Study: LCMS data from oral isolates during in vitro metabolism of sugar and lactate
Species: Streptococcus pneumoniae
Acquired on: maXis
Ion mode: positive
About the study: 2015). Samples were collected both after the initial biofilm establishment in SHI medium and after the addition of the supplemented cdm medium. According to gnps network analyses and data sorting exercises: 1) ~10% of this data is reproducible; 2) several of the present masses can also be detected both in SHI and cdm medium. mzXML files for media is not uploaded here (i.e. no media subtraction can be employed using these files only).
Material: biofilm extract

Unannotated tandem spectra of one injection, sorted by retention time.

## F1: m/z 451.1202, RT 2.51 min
451.1200,100
371.1573,24
381.9222,18
345.0681,18
153.1347,17
430.0779,16
317.1499,15
358.8899,15
377.6946,15
378.9410,15
324.1346,14
318.9814,14
237.0745,14
155.0791,13

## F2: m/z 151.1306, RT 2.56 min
135.1040,100
134.0964,41
120.0790,23
151.1293,20
136.1040,19
132.0031,16
134.9432,11
105.0718,10
136.9341,10
109.0854,10
149.0203,10
122.0916,7

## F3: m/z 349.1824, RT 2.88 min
349.1833,100
141.9965,14
168.9346,14
133.9763,12
272.0752,12
275.9493,12
128.9406,12
331.1412,11
119.0498,11
210.9044,11
107.0517,10
289.0272,10
329.1884,10
192.0148,10

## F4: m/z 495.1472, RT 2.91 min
495.1465,100
375.1958,25
239.0885,12
142.9348,12
415.1982,10
171.0572,9
294.9375,9
395.4505,9
455.3127,9
218.1125,9
270.2302,9
434.0245,9
173.0490,9
287.1356,9

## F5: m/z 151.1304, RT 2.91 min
135.1036,100
151.1308,36
134.0955,28
132.0034,16
136.1059,12
103.0599,10
122.0301,10
120.0765,9
110.9753,9
107.0847,9
110.0082,9
128.9847,8
121.0884,8
48.9246,8

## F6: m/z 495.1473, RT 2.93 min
495.1462,100
375.1963,31
242.8736,16
149.0204,14
292.0735,13
309.1382,12
401.2378,12
345.1311,12
278.0792,12
330.1315,12
464.1457,11
322.9713,11
168.0073,11
259.0099,11

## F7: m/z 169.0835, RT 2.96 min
115.0532,100
125.9860,62
109.0647,60
111.0838,59
127.0538,58
142.0345,56
115.0216,52
124.0234,50
112.0297,47
135.0797,46
142.0684,44
167.0002,44
128.9881,41
89.0395,40

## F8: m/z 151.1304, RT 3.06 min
135.1043,100
151.1301,60
136.1057,27
134.0934,25
132.0026,21
120.0811,15
119.0802,11
106.0595,10
119.0151,10
105.0514,10
148.1107,9
104.0645,9
107.0723,8
135.0659,8

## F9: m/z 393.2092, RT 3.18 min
393.2073,100
339.9962,8
254.0182,6
301.1009,5
338.9983,5
375.8094,5
267.0497,5
260.1031,5
381.1369,5
149.0223,4
228.0879,4
110.0750,4
356.9808,4
360.0062,4

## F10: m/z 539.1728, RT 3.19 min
539.1734,100
419.2215,22
385.4384,11
537.3019,10
175.0944,9
277.0148,8
155.0662,8
420.2220,8
218.0801,7
310.9532,7
376.1220,7
439.2303,7
325.2247,7
229.1562,7

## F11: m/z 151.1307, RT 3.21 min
135.1034,100
151.1341,28
134.0942,20
136.1065,20
120.0826,17
119.0179,13
106.0635,7
92.0008,7
121.0821,6
136.1365,6
140.0019,5
148.1106,5
115.0579,5
110.9705,4

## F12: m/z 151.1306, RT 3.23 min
135.1034,100
151.1294,26
134.0949,16
136.1048,13
93.0710,6
100.9873,6
119.0171,5
132.0061,5
93.0575,5
121.0843,5
146.9937,5
110.9743,5
90.9805,4
120.0816,4
